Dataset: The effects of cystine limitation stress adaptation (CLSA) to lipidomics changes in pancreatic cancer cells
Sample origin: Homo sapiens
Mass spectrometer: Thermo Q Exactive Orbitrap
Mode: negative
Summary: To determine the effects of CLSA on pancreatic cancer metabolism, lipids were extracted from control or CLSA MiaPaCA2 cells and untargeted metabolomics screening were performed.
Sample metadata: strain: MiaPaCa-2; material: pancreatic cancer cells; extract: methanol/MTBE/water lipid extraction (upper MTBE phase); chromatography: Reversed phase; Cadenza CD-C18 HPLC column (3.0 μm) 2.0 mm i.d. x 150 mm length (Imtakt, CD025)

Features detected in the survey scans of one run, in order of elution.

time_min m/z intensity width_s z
27.57 904.743 1.2e5 10 -
27.57 708.693 1.2e5 9 -
27.57 413.026 5.2e4 78 -
27.57 401.006 5.2e4 250 -
27.62 1013.833 4.9e5 8 1
27.62 699.483 4.3e5 11 2
27.62 944.949 2.0e5 139 1
27.62 288.992 4.7e4 20 -
27.65 544.966 1.1e5 117 -
27.65 332.281 5.2e4 15 -
27.65 409.312 4.9e4 96 -
27.65 518.960 4.9e4 37 -
27.68 725.498 4.1e5 7 2
27.68 946.756 1.8e5 9 1
27.68 661.688 1.4e5 22 1
27.68 659.673 4.7e4 17 -
27.71 1347.933 2.0e5 7 1
27.74 902.564 3.7e5 7 -
27.74 750.704 8.1e4 7 -
27.74 707.696 4.7e4 19 -
27.79 285.001 6.6e4 16 -
27.79 399.010 4.8e4 46 -
27.82 161.046 1.5e5 12 -
27.82 1387.962 1.5e5 10 1
27.85 248.961 2.9e5 12 -
27.85 232.931 9.4e4 42 -
27.85 316.948 9.0e4 8 -
27.85 189.041 6.2e4 42 -
27.85 381.020 5.1e4 44 -
27.85 367.004 5.0e4 65 -
27.85 229.937 4.8e4 43 -
27.90 1093.897 5.5e4 10 1
27.90 543.958 4.7e4 29 -
27.94 713.498 2.5e5 12 2
27.94 1067.881 1.1e5 9 -
27.98 700.490 1.8e5 9 2
27.98 752.720 5.2e4 9 -
27.98 239.060 5.1e4 113 -
28.05 187.943 8.6e4 44 -
28.09 901.756 2.5e5 12 1
28.09 927.771 1.8e5 12 1
28.12 248.961 3.4e5 12 -
28.12 875.741 3.4e5 8 1
28.12 213.039 1.0e5 10 -
28.12 197.964 6.5e4 8 -
28.12 1389.977 5.7e4 7 1
28.17 703.737 6.9e4 15 -
28.17 565.050 4.8e4 196 -
28.17 199.135 4.8e4 327 -
28.19 849.726 1.1e5 8 -
28.19 1121.926 8.5e4 11 1
28.21 175.062 1.1e5 70 -
28.21 979.804 5.5e4 13 1
28.21 235.004 4.7e4 36 -
28.25 920.554 5.3e5 8 -
28.25 953.788 1.1e5 13 1
28.25 288.975 6.8e4 10 -
28.25 267.010 5.6e4 27 -
28.30 1095.911 1.9e5 12 1
28.30 317.007 6.6e4 67 -
28.34 445.032 5.0e4 42 -
28.42 929.787 4.2e5 10 1
28.42 839.721 5.5e4 8 -
28.45 223.979 9.1e4 199 -
28.45 154.975 7.3e4 71 -
28.45 955.804 6.2e4 22 -
28.48 200.130 6.6e4 37 -
28.48 183.034 5.8e4 61 -
28.52 293.176 6.3e4 212 -
28.52 981.818 5.6e4 9 -
28.55 1123.942 1.5e5 9 1
28.59 917.787 1.2e5 9 -
28.59 223.020 9.7e4 74 -
28.59 242.177 7.8e4 244 -
28.63 948.588 2.3e5 10 -
28.63 255.026 8.1e4 74 -
28.63 172.099 6.7e4 251 -
28.63 287.032 6.1e4 56 -
28.63 255.049 4.8e4 83 -
28.67 355.020 1.6e5 247 -
28.67 227.054 1.0e5 85 -
28.72 213.039 2.5e5 83 -
28.72 1097.927 1.6e5 10 1
28.72 212.980 8.9e4 117 -
28.80 931.802 2.7e5 9 1
28.80 994.944 1.2e5 188 -
28.80 391.002 8.4e4 301 -
28.80 423.008 8.4e4 255 -
28.80 142.997 5.5e4 92 -
28.82 255.233 5.6e4 218 -
28.95 426.924 7.3e4 19 -
29.03 154.997 5.2e4 97 -
29.12 241.033 8.5e4 56 -
29.12 358.995 7.0e4 268 -
29.12 385.011 5.2e4 225 -
29.15 1217.990 1.3e5 10 -
29.15 230.029 9.7e4 15 -
29.15 451.039 8.3e4 237 -
29.15 157.013 6.7e4 129 -
29.19 829.877 4.7e4 10 -
